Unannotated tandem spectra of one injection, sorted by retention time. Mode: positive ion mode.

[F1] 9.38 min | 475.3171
[(113.062,65.3);(133.102,58.7);(135.011,77.3);(145.062,72.0);(146.984,58.7);(161.101,84.0);(161.137,82.6);(191.105,74.6);(200.959,70.6);(249.175,100.0);(277.179,69.3);(305.209,58.7);(306.246,69.3);(340.050,65.3);(375.284,70.6);(385.160,86.6);(417.284,76.0);(473.261,62.6)]

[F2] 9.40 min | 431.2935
[(90.977,34.8);(95.046,36.2);(133.098,41.1);(158.964,100.0);(161.049,24.8);(205.043,32.6);(209.073,36.2);(209.116,36.2);(210.081,25.5);(226.951,86.5);(227.952,49.0);(232.008,32.6);(264.182,40.4);(293.152,29.1);(339.225,30.5);(363.302,31.2);(393.305,46.1);(429.285,33.3)]

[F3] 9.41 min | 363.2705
[(117.969,53.7);(119.885,38.7);(158.963,100.0);(223.066,42.5);(225.952,53.7);(226.959,65.0);(233.122,61.2);(261.115,66.2);(281.033,63.7);(308.235,40.0);(345.260,20.0)]

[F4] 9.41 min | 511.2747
[(97.065,6.2);(109.102,6.6);(125.094,7.0);(127.072,6.7);(142.079,6.0);(168.033,9.0);(189.128,7.1);(193.074,8.1);(219.056,8.5);(270.315,6.2);(301.149,7.1);(440.265,6.7);(443.310,100.0);(443.403,8.0);(444.314,31.0);(447.342,6.1);(483.254,6.4);(508.363,12.1)]

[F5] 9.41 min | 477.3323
[(111.120,15.1);(125.018,18.9);(133.114,16.7);(157.083,14.1);(178.093,17.3);(221.144,17.0);(251.083,14.1);(291.230,19.2);(293.142,14.7);(305.241,15.4);(307.104,18.9);(308.316,17.9);(401.333,15.4);(409.032,17.3);(435.372,15.7);(459.300,16.0);(475.334,100.0);(475.385,24.0)]

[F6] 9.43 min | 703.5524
[(183.073,13.0);(200.961,12.5);(226.952,85.5);(317.136,19.0);(362.922,24.4);(363.286,100.0);(364.289,29.6);(365.292,12.1);(392.326,13.0);(430.910,21.9);(463.391,13.0);(497.307,12.6);(499.343,13.0);(501.359,15.2);(635.489,16.5);(669.435,14.1);(700.445,18.0);(701.469,14.1)]

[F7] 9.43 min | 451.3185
[(117.069,49.5);(131.060,91.3);(145.101,46.6);(151.076,45.6);(152.137,48.5);(175.079,44.7);(193.089,100.0);(235.169,45.6);(250.154,52.4);(270.305,47.6);(320.255,52.4);(333.282,49.5);(350.297,53.4);(378.318,56.3);(391.176,56.3);(391.305,53.4);(449.197,44.7);(449.349,55.3)]

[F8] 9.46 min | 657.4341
[(175.946,42.9);(262.251,45.7);(300.127,70.3);(350.166,37.7);(389.319,34.9);(443.346,34.3);(487.415,34.9);(545.385,42.3);(559.393,40.0);(587.414,36.0);(591.471,73.7);(593.472,47.4);(609.401,48.0);(611.468,35.4);(620.938,50.9);(624.420,42.3);(627.407,46.8);(655.451,100.0)]

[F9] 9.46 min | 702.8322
[(158.966,24.8);(226.949,100.0);(241.077,9.2);(261.070,9.8);(291.106,9.5);(294.939,14.5);(335.107,10.5);(362.926,21.2);(430.286,9.3);(430.919,12.2);(432.356,10.1);(435.326,11.1);(456.315,9.1);(500.347,9.3);(605.420,9.8);(616.463,9.8);(633.423,14.1);(637.401,9.8)]

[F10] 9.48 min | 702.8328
[(189.097,9.8);(226.951,100.0);(227.960,10.2);(289.147,9.8);(291.122,8.8);(294.935,14.7);(347.160,9.5);(360.913,10.1);(362.927,31.2);(401.257,10.1);(430.921,10.1);(502.416,9.5);(515.372,9.1);(516.365,9.8);(537.245,9.6);(633.470,24.2);(637.428,10.7);(686.509,9.5)]

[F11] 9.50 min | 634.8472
[(150.131,14.0);(158.961,26.6);(191.107,13.6);(205.087,12.8);(226.951,100.0);(265.131,13.2);(279.112,14.2);(291.112,13.0);(293.131,16.1);(294.939,15.3);(362.924,14.0);(429.311,12.8);(433.287,13.0);(500.326,12.6);(501.341,16.9);(576.344,18.3);(600.393,13.4);(632.449,27.0)]

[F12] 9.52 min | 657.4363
[(200.951,23.4);(220.103,24.1);(229.017,23.4);(255.135,24.5);(293.165,24.9);(299.119,61.1);(300.130,27.2);(319.268,23.4);(383.182,24.5);(405.308,27.5);(457.331,26.4);(519.367,24.1);(574.457,23.8);(639.455,35.5);(654.417,28.3);(654.461,37.7);(655.460,100.0);(655.611,25.3)]

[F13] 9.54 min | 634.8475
[(91.059,12.3);(129.989,10.7);(158.964,48.0);(163.074,11.8);(188.088,10.7);(221.149,10.8);(226.950,100.0);(277.203,15.6);(293.318,11.8);(303.151,11.8);(362.935,10.8);(363.920,11.6);(497.328,10.8);(499.339,14.9);(501.340,16.2);(587.418,11.4);(632.409,11.6);(632.457,17.5)]

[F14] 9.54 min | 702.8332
[(200.126,14.2);(226.950,69.8);(291.148,14.2);(291.970,13.3);(294.940,16.8);(307.111,15.1);(346.310,14.2);(362.691,16.2);(362.926,47.9);(367.151,15.1);(377.295,13.7);(391.321,14.2);(417.162,14.0);(430.912,100.0);(499.919,17.7);(567.371,18.2);(633.468,18.2);(699.460,25.0)]

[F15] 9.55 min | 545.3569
[(103.986,93.3);(141.070,64.0);(144.986,84.0);(159.077,73.3);(177.056,86.7);(200.952,66.7);(229.152,64.0);(363.036,72.0);(391.323,92.0);(409.337,69.4);(447.336,69.4);(459.376,88.0);(475.376,70.7);(503.381,66.7);(513.502,65.3);(542.404,72.0);(543.387,100.0);(543.464,92.0)]

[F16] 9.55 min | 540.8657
[(135.001,17.0);(144.981,15.7);(190.119,13.8);(200.952,100.0);(226.949,19.7);(233.161,17.8);(265.962,26.6);(267.192,17.3);(268.937,13.3);(311.950,14.6);(336.924,34.8);(337.916,14.1);(363.275,13.8);(391.332,14.1);(405.338,17.0);(405.858,15.2);(421.347,14.1);(457.330,21.8)]

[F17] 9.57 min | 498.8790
[(123.080,16.7);(150.126,13.9);(158.962,100.0);(159.960,14.6);(174.951,12.9);(177.047,11.9);(185.102,15.1);(226.949,20.2);(227.947,13.6);(252.871,11.9);(294.938,12.6);(301.091,11.9);(331.290,12.4);(434.319,13.9);(456.315,20.2);(461.371,11.1);(497.281,12.6);(497.342,13.9)]

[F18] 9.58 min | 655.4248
[(158.964,57.0);(179.068,49.6);(189.082,51.2);(226.946,81.0);(229.142,52.9);(251.131,48.7);(260.174,63.6);(299.124,100.0);(302.221,49.6);(433.303,50.4);(443.374,52.9);(501.417,52.1);(575.469,68.6);(585.415,52.9);(589.434,69.4);(590.451,69.4);(637.426,51.2);(653.420,94.2)]

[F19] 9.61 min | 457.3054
[(105.038,20.6);(115.039,19.3);(121.096,27.5);(122.103,16.6);(131.087,14.2);(167.107,15.1);(175.102,14.8);(215.060,25.4);(233.075,100.0);(234.081,13.6);(235.743,14.8);(236.183,17.5);(305.227,13.9);(329.235,16.0);(391.313,19.0);(424.212,20.8);(450.889,15.7);(455.311,23.6)]

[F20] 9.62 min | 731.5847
[(158.961,22.3);(184.079,13.0);(304.230,13.9);(305.255,13.9);(377.299,95.4);(378.300,25.4);(391.338,12.8);(439.264,12.8);(457.325,100.0);(458.328,31.3);(459.340,16.6);(466.537,25.8);(467.529,19.3);(471.350,13.2);(501.363,13.9);(525.311,27.3);(526.323,12.8);(615.441,14.5)]

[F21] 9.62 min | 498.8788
[(129.029,18.3);(137.057,19.1);(151.141,16.2);(158.963,100.0);(192.081,20.6);(200.949,16.8);(213.086,33.0);(219.092,15.6);(226.949,57.7);(229.080,18.3);(257.206,15.4);(391.321,17.4);(420.396,15.9);(431.263,15.4);(455.346,51.6);(456.349,15.9);(457.324,24.9);(497.308,15.6)]

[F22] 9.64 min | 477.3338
[(177.119,31.1);(201.083,39.9);(221.107,33.1);(265.175,29.7);(321.158,37.8);(345.203,29.7);(361.197,39.9);(393.282,27.0);(417.335,27.0);(419.183,32.4);(419.248,32.4);(431.322,34.4);(433.350,33.1);(445.339,31.1);(449.353,32.4);(460.339,33.8);(474.331,39.2);(475.324,100.0)]

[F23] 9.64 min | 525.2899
[(125.098,5.9);(141.091,5.3);(143.067,5.4);(283.044,5.2);(288.886,5.2);(321.858,5.3);(333.264,5.2);(377.286,5.2);(389.294,5.5);(416.372,5.2);(433.354,6.9);(457.323,100.0);(458.321,33.3);(459.333,9.7);(483.344,9.1);(523.375,6.4);(523.606,5.4);(525.297,7.1)]

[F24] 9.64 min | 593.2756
[(165.122,12.3);(195.107,15.2);(215.161,14.1);(221.113,12.5);(222.130,13.6);(223.136,13.4);(252.759,14.5);(263.156,25.3);(348.316,12.5);(457.322,100.0);(458.328,31.6);(491.373,13.0);(511.324,13.0);(526.361,21.8);(547.414,12.7);(590.441,37.6);(590.528,12.5);(591.453,57.8)]

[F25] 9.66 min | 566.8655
[(152.077,8.2);(158.964,41.7);(195.104,6.7);(226.950,100.0);(227.954,13.4);(228.953,7.8);(258.154,7.9);(289.178,6.7);(371.158,7.0);(378.308,7.9);(392.166,8.6);(405.340,7.0);(431.311,6.7);(478.356,7.7);(499.330,7.8);(501.329,7.9);(510.317,7.3);(517.504,7.3)]

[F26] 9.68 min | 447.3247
[(107.968,77.4);(135.995,45.1);(158.962,100.0);(174.941,55.9);(175.951,80.4);(184.887,41.2);(205.080,57.8);(205.117,50.0);(226.954,81.4);(236.158,46.1);(237.123,49.0);(284.849,48.0);(319.269,52.9);(321.131,50.0);(321.181,61.7);(359.281,56.8);(390.313,68.6);(445.322,41.2)]

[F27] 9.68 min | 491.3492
[(109.030,31.7);(147.085,34.7);(161.059,30.5);(165.089,29.3);(178.093,40.1);(200.946,43.1);(204.104,27.5);(205.100,35.3);(211.129,31.1);(226.959,31.7);(251.130,41.3);(289.141,37.7);(318.789,29.3);(357.123,34.1);(357.206,30.5);(421.335,29.9);(451.345,29.9);(489.355,100.0)]

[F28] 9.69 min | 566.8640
[(99.117,8.1);(121.063,8.5);(141.085,7.1);(158.963,45.8);(193.111,8.9);(226.951,100.0);(228.951,7.4);(248.237,7.8);(269.151,8.3);(447.340,8.2);(449.344,8.5);(497.351,7.9);(500.334,8.2);(523.299,9.4);(532.375,7.1);(558.720,7.9);(564.432,9.3);(565.325,10.8)]

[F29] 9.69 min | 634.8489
[(157.103,6.9);(158.964,10.3);(208.144,10.1);(226.950,100.0);(228.963,10.1);(263.209,7.2);(265.138,9.4);(293.135,14.3);(294.941,11.0);(315.196,6.8);(362.929,8.0);(545.377,9.0);(547.402,15.1);(548.405,12.3);(549.398,9.5);(564.430,7.2);(631.461,8.3);(632.447,10.9)]

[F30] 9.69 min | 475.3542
[(158.967,31.4);(164.114,30.1);(167.095,28.8);(200.950,100.0);(207.175,33.3);(221.153,37.3);(222.098,28.8);(226.950,33.3);(264.819,41.8);(277.206,37.3);(361.007,26.8);(373.270,43.8);(403.316,28.8);(407.287,29.4);(421.326,29.4);(422.336,32.7);(431.345,26.1);(473.362,77.8)]

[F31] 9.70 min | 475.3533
[(105.068,42.7);(144.084,59.2);(151.073,62.1);(175.076,45.6);(200.954,72.8);(204.061,46.6);(226.947,51.5);(271.130,41.8);(319.268,45.6);(361.283,40.8);(417.345,63.1);(421.339,100.0);(422.324,43.7);(423.343,42.7);(432.350,48.5);(433.319,50.5);(459.355,40.8);(473.368,52.5)]

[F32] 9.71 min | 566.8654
[(111.078,8.7);(119.087,8.6);(121.025,9.9);(125.103,11.6);(128.036,11.6);(145.098,9.0);(151.068,8.4);(158.964,45.7);(163.105,8.4);(193.122,9.0);(196.106,9.5);(207.106,9.6);(226.951,100.0);(227.947,8.6);(298.911,8.4);(405.340,11.7);(431.328,8.4);(564.370,8.4)]

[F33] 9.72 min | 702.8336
[(159.967,10.4);(161.117,12.4);(226.951,100.0);(243.938,11.0);(278.128,10.0);(294.942,16.7);(317.131,11.0);(349.157,10.7);(362.921,45.5);(391.311,12.8);(430.909,17.7);(434.334,11.5);(599.465,10.7);(601.416,10.5);(614.463,12.0);(631.455,10.5);(633.458,19.0);(657.460,11.3)]

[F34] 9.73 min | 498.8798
[(90.979,13.7);(133.100,12.6);(136.111,11.5);(158.963,100.0);(159.969,17.0);(160.115,13.7);(176.974,12.6);(201.124,12.6);(202.124,12.4);(226.950,66.7);(239.110,10.9);(239.156,13.0);(284.953,11.1);(363.203,12.6);(455.324,12.2);(495.568,12.2);(495.998,13.0);(497.332,14.3)]

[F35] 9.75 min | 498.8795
[(90.972,18.8);(105.066,13.6);(129.987,9.9);(141.071,10.3);(148.840,14.7);(156.104,10.6);(158.961,100.0);(159.072,11.9);(183.113,10.6);(184.881,9.7);(185.057,13.8);(189.091,11.2);(226.950,77.8);(250.115,12.5);(298.908,11.0);(373.143,11.2);(424.453,12.1);(497.235,10.6)]

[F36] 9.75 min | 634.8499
[(158.964,26.3);(200.137,22.1);(226.950,100.0);(277.176,21.8);(294.937,56.9);(335.182,20.6);(362.926,75.0);(416.352,24.7);(430.913,51.6);(475.320,21.5);(500.353,24.0);(501.364,23.1);(527.358,19.0);(566.897,24.4);(581.394,19.6);(631.431,26.9);(631.493,24.0);(632.458,25.9)]

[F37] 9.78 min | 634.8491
[(158.965,26.9);(179.072,12.0);(191.028,13.3);(226.949,100.0);(227.018,12.6);(265.138,14.5);(293.137,15.1);(294.957,11.3);(362.920,13.5);(419.333,12.5);(457.318,18.6);(517.390,13.8);(545.377,11.8);(547.372,16.3);(547.406,14.0);(549.421,14.6);(613.447,14.9);(632.458,12.5)]

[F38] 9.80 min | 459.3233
[(158.987,6.7);(161.134,9.7);(200.109,10.8);(205.046,19.0);(262.912,16.2);(273.073,15.9);(303.176,9.0);(311.160,12.0);(387.092,6.9);(390.864,6.9);(391.317,36.1);(392.318,9.5);(393.299,14.9);(393.331,11.8);(414.212,8.5);(457.250,15.1);(457.322,100.0);(457.450,9.2)]

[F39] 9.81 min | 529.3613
[(115.052,28.0);(157.078,22.6);(163.073,22.2);(200.955,38.0);(226.938,21.5);(279.155,18.3);(280.983,21.2);(341.189,19.4);(383.319,26.9);(391.312,54.9);(391.364,20.1);(392.309,30.1);(459.342,100.0);(460.352,38.0);(461.361,44.1);(462.365,34.8);(499.364,20.4);(527.362,28.3)]

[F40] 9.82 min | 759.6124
[(226.952,13.4);(352.895,5.5);(391.318,100.0);(392.322,36.4);(393.304,5.0);(393.310,7.8)]

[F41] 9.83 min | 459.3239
[(124.999,48.3);(125.059,32.5);(129.985,45.0);(173.138,41.7);(184.884,28.3);(184.982,34.1);(187.036,36.7);(226.944,35.8);(391.321,85.8);(391.373,35.8);(392.325,52.5);(393.200,54.1);(393.324,32.5);(403.321,27.5);(414.193,50.0);(435.310,33.3);(456.341,42.5);(457.319,100.0)]

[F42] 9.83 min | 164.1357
[(86.944,8.3);(94.063,6.8);(98.966,6.8);(105.052,7.5);(106.904,5.9);(108.080,6.7);(120.081,5.6);(121.089,8.9);(132.062,7.5);(134.096,66.4);(135.104,100.0);(135.130,13.3);(136.106,13.9);(147.001,10.5);(147.100,5.8);(148.113,34.1);(149.119,18.4);(160.113,7.4)]

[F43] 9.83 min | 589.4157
[(219.133,60.2);(247.128,85.6);(332.206,40.3);(336.937,61.3);(347.297,37.6);(385.180,35.9);(447.340,48.6);(457.339,35.4);(472.358,37.6);(473.362,37.6);(501.350,44.2);(501.355,97.8);(521.371,35.9);(543.451,42.0);(571.437,34.8);(572.434,36.5);(587.431,100.0);(587.552,76.8)]

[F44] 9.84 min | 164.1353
[(94.069,5.8);(106.066,8.1);(107.072,18.4);(108.938,6.7);(117.065,5.6);(119.074,8.8);(120.079,59.4);(121.032,7.0);(121.085,6.7);(134.096,45.3);(135.103,100.0);(136.107,25.0);(146.083,8.4);(147.100,8.9);(149.120,10.2);(150.120,7.3)]

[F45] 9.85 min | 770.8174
[(150.119,14.2);(173.119,14.2);(226.951,30.7);(294.931,14.4);(298.117,14.7);(362.923,70.8);(383.038,15.8);(403.316,28.6);(405.331,47.9);(430.911,100.0);(431.920,24.9);(446.900,14.2);(498.908,42.5);(566.895,37.4);(633.468,16.0);(679.424,14.2);(680.461,29.7);(701.500,17.4)]

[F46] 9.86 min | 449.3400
[(90.974,52.3);(107.964,100.0);(121.063,70.9);(121.102,70.9);(158.959,70.9);(158.977,60.5);(161.097,60.5);(163.078,83.8);(164.119,58.2);(175.951,74.4);(181.120,65.1);(209.116,51.2);(215.078,55.8);(225.110,66.3);(261.163,47.7);(403.177,58.2);(431.250,69.8);(447.354,52.3)]

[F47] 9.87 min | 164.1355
[(91.051,9.5);(103.054,10.9);(108.076,10.1);(119.056,7.6);(120.079,32.7);(120.103,13.0);(121.088,9.1);(132.079,29.8);(133.079,13.0);(134.096,100.0);(135.104,79.4);(135.921,4.5);(136.107,43.6);(148.111,25.7);(149.120,40.7);(150.123,9.3);(162.111,8.2)]

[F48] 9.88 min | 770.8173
[(158.962,22.0);(184.071,18.7);(226.951,100.0);(294.936,36.9);(362.926,76.8);(363.933,11.1);(391.313,12.0);(402.262,10.2);(405.346,13.2);(405.395,10.2);(406.344,11.3);(430.915,23.6);(437.871,11.6);(502.277,12.6);(571.437,24.8);(637.457,10.7);(681.407,10.2);(702.511,13.0)]

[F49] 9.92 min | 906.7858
[(158.958,13.3);(226.949,100.0);(262.076,13.5);(336.926,18.5);(362.924,42.3);(382.111,18.3);(430.913,54.9);(431.916,17.3);(463.385,15.0);(485.347,13.5);(489.397,13.5);(498.899,23.8);(499.894,14.7);(566.880,20.4);(579.892,15.7);(634.880,15.9);(767.457,17.8);(841.040,14.7)]

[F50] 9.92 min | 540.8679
[(129.986,23.8);(158.961,15.0);(169.076,12.9);(200.951,100.0);(201.962,17.1);(226.948,38.8);(228.953,18.2);(268.935,12.6);(287.235,14.5);(341.133,12.9);(388.263,12.2);(447.404,13.1);(465.246,13.5);(471.331,22.2);(476.400,13.5);(481.522,12.9);(497.288,13.3);(539.364,22.9)]

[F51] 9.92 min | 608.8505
[(173.077,14.4);(179.103,15.6);(200.952,78.6);(226.952,25.7);(336.925,100.0);(337.927,32.0);(365.181,14.7);(404.912,32.4);(405.923,16.1);(407.338,27.9);(419.353,16.8);(434.333,13.9);(457.372,14.4);(468.307,13.7);(475.371,29.6);(483.388,18.0);(606.436,29.8);(607.332,18.8)]

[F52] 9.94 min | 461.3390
[(155.084,56.8);(158.965,100.0);(175.073,74.1);(175.953,55.6);(200.971,97.5);(226.943,42.0);(226.967,65.5);(237.110,46.9);(239.137,49.4);(243.947,54.3);(263.167,45.7);(348.283,45.7);(363.275,49.4);(379.835,43.2);(391.360,71.6);(394.294,64.2);(459.348,93.8);(459.428,53.1)]

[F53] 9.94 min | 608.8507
[(153.041,16.1);(200.950,100.0);(226.951,49.3);(265.133,22.9);(265.967,18.2);(324.151,15.0);(333.215,19.6);(336.925,31.1);(363.283,15.2);(385.887,15.4);(433.365,25.5);(473.370,26.4);(475.370,17.8);(477.392,23.1);(501.391,15.0);(537.353,17.3);(569.473,15.0);(606.330,15.4)]

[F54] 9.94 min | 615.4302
[(137.095,18.9);(153.097,20.6);(201.081,20.3);(213.091,18.6);(226.951,34.0);(311.254,25.1);(321.166,19.9);(333.938,18.9);(432.316,20.3);(433.381,20.3);(462.354,21.7);(503.394,21.7);(527.379,49.5);(528.382,19.9);(549.405,19.2);(569.397,24.1);(612.432,30.6);(613.437,100.0)]

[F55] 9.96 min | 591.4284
[(219.130,21.0);(220.109,15.6);(252.873,18.8);(333.200,14.5);(361.306,15.0);(461.293,15.4);(475.375,15.4);(501.349,18.8);(503.377,14.5);(504.368,20.3);(508.513,15.0);(527.440,34.2);(531.383,19.0);(549.385,17.4);(588.437,19.2);(588.545,18.8);(589.442,100.0);(589.546,15.6)]

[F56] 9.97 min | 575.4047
[(129.984,29.6);(133.020,37.1);(170.069,30.6);(200.943,32.8);(226.947,30.6);(331.223,33.3);(336.931,33.9);(348.295,39.8);(360.247,40.8);(405.293,32.3);(405.339,40.8);(471.347,43.5);(505.379,47.8);(550.173,32.3);(555.443,42.5);(572.439,34.9);(573.346,46.8);(573.444,100.0)]

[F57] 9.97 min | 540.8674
[(125.094,20.8);(129.985,18.6);(135.004,21.4);(158.967,46.6);(168.061,18.0);(181.083,16.5);(200.950,100.0);(235.202,23.0);(267.202,16.5);(267.970,21.4);(385.211,17.1);(411.212,22.0);(417.337,15.8);(471.336,90.7);(473.350,15.8);(483.343,16.5);(527.409,18.0);(538.606,21.1)]

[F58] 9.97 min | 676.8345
[(172.110,24.1);(226.954,42.3);(336.922,92.7);(404.914,100.0);(405.319,32.1);(406.917,29.9);(417.331,34.7);(419.356,33.6);(444.350,24.1);(471.342,28.8);(472.899,61.7);(483.350,31.0);(487.349,23.7);(540.894,32.1);(608.445,25.2);(673.469,28.8);(673.524,28.5);(674.483,74.8)]

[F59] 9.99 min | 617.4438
[(158.965,43.4);(163.106,24.8);(364.138,25.2);(365.936,24.0);(373.278,24.8);(395.909,28.7);(417.333,32.2);(449.351,25.2);(454.344,24.8);(475.366,24.4);(483.337,52.7);(488.413,25.6);(571.430,41.5);(572.432,29.5);(572.484,24.4);(585.406,31.0);(614.445,36.8);(615.456,100.0)]

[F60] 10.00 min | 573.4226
[(161.107,25.8);(174.936,22.5);(189.165,23.4);(226.958,45.1);(242.938,24.2);(263.196,24.2);(310.297,25.8);(317.217,23.4);(336.935,25.0);(403.317,23.0);(473.361,27.9);(505.388,54.1);(506.385,37.3);(525.355,23.0);(541.553,24.2);(555.438,39.4);(568.738,25.4);(571.438,100.0)]

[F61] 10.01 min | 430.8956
[(107.050,11.8);(123.079,10.2);(158.963,100.0);(161.145,9.4);(179.016,5.9);(182.887,4.8);(189.135,12.6);(191.067,15.1);(226.952,49.2);(311.300,9.9);(357.165,10.5);(373.305,13.4);(392.321,9.1);(428.317,11.6);(429.318,11.8)]

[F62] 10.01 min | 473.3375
[(123.041,19.0);(131.094,15.0);(132.983,16.0);(135.001,21.3);(158.964,14.7);(164.923,19.7);(200.958,19.3);(202.062,20.7);(219.053,23.7);(226.947,16.0);(357.236,12.7);(405.333,58.7);(406.347,12.0);(426.326,14.0);(455.316,20.7);(470.270,16.3);(471.339,100.0);(471.475,17.0)]

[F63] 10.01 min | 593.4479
[(179.067,16.4);(207.132,15.7);(209.111,21.6);(249.207,16.4);(263.225,15.0);(320.860,22.1);(361.314,15.2);(405.335,19.1);(463.362,15.4);(497.273,20.6);(505.381,41.9);(507.394,21.8);(525.354,17.4);(529.433,19.1);(532.395,30.6);(573.440,18.9);(575.456,16.2);(591.457,100.0)]

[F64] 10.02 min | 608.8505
[(158.966,22.3);(200.951,100.0);(209.076,20.1);(226.951,38.1);(240.133,32.2);(270.976,34.1);(298.165,20.4);(376.338,25.7);(391.314,32.2);(419.339,26.6);(435.347,34.7);(471.338,39.3);(472.353,29.4);(473.359,20.4);(474.365,28.2);(488.356,21.4);(605.447,37.2);(606.452,23.8)]

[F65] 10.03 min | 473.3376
[(158.964,37.8);(183.092,30.6);(185.093,25.6);(200.950,72.2);(220.065,30.6);(226.949,22.8);(249.103,24.4);(256.077,29.4);(259.134,29.4);(291.991,31.1);(363.295,37.2);(405.330,52.2);(406.335,63.9);(422.374,31.1);(469.731,20.5);(470.759,29.4);(471.225,23.3);(471.340,100.0)]

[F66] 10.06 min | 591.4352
[(207.101,18.9);(209.114,33.8);(247.132,24.0);(361.272,19.6);(416.326,19.2);(459.343,18.7);(475.383,23.3);(501.355,23.5);(505.384,39.0);(517.372,23.7);(517.425,27.2);(531.413,19.2);(559.464,21.5);(588.438,21.7);(588.548,31.5);(589.444,100.0);(589.552,19.9);(591.443,42.0)]

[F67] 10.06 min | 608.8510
[(135.004,13.4);(158.965,13.2);(200.951,100.0);(225.110,10.4);(226.950,20.4);(252.090,9.1);(265.965,13.1);(307.206,10.4);(320.260,9.0);(336.927,9.4);(403.425,9.0);(405.335,12.4);(473.361,12.9);(475.338,9.3);(533.375,10.8);(605.438,9.4);(606.366,10.0);(606.443,11.2)]

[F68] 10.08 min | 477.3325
[(119.085,22.6);(180.133,15.1);(228.268,23.8);(250.991,10.6);(251.206,14.7);(270.328,20.8);(279.158,14.0);(330.142,17.7);(377.284,14.3);(393.177,14.7);(406.352,18.5);(407.283,17.0);(408.211,17.4);(420.343,11.7);(437.859,28.3);(445.311,14.0);(475.322,100.0);(475.361,18.9)]

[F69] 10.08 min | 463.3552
[(109.098,30.3);(111.044,50.8);(133.102,36.4);(135.006,31.8);(158.964,39.4);(173.015,25.0);(177.136,48.5);(200.949,34.1);(217.111,37.9);(225.154,40.2);(226.948,45.5);(248.124,20.5);(257.931,28.0);(294.940,30.3);(329.238,22.7);(407.223,43.2);(461.302,28.0);(461.363,100.0)]

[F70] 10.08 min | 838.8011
[(129.991,12.5);(158.963,10.7);(226.948,51.3);(294.937,16.7);(309.249,11.2);(362.922,59.6);(364.213,11.4);(407.271,11.9);(414.265,10.7);(417.321,10.7);(430.913,100.0);(431.905,15.3);(455.346,12.3);(481.375,11.2);(498.903,18.0);(566.895,12.8);(570.424,14.2);(633.468,11.4)]

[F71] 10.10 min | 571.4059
[(147.083,36.4);(160.968,39.9);(187.112,42.7);(191.108,41.3);(226.949,72.0);(242.922,39.2);(307.226,44.1);(321.930,36.4);(387.272,37.1);(434.878,44.8);(463.366,43.4);(471.350,46.2);(485.361,100.0);(501.352,38.5);(506.379,37.1);(525.393,45.5);(569.422,93.7);(569.621,46.9)]

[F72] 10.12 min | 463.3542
[(123.039,35.3);(158.964,24.6);(177.125,40.1);(219.165,26.4);(220.100,42.5);(223.131,21.0);(226.947,100.0);(242.280,29.9);(243.947,33.5);(282.877,32.3);(325.212,28.7);(335.175,21.0);(395.251,27.0);(404.087,30.5);(421.326,27.6);(435.786,24.6);(461.275,33.5);(461.357,25.8)]

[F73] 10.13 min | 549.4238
[(143.084,14.2);(151.075,12.7);(177.088,23.7);(179.101,28.2);(193.083,11.9);(203.101,13.3);(243.180,14.6);(300.195,11.9);(307.253,12.9);(347.301,14.4);(359.288,12.1);(434.379,12.1);(445.362,21.6);(461.366,24.4);(485.353,13.3);(485.553,12.3);(513.425,17.2);(547.429,100.0)]

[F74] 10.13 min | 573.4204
[(150.125,15.5);(158.965,16.2);(199.155,15.0);(207.148,15.7);(209.132,15.2);(243.931,14.2);(286.197,15.2);(338.140,15.5);(347.173,14.5);(405.324,14.7);(445.512,16.8);(460.350,15.2);(461.359,22.8);(491.394,14.0);(497.363,14.7);(507.393,15.7);(541.370,15.0);(571.431,100.0)]

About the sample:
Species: Acropora yongei
Mass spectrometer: maXis
Study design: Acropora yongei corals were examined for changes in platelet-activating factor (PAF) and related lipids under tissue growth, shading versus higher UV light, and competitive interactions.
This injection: method: C18 UPLC, positive ESI, maXis Q-TOF; material: coral tissue extract; extract: 70% methanol
Project: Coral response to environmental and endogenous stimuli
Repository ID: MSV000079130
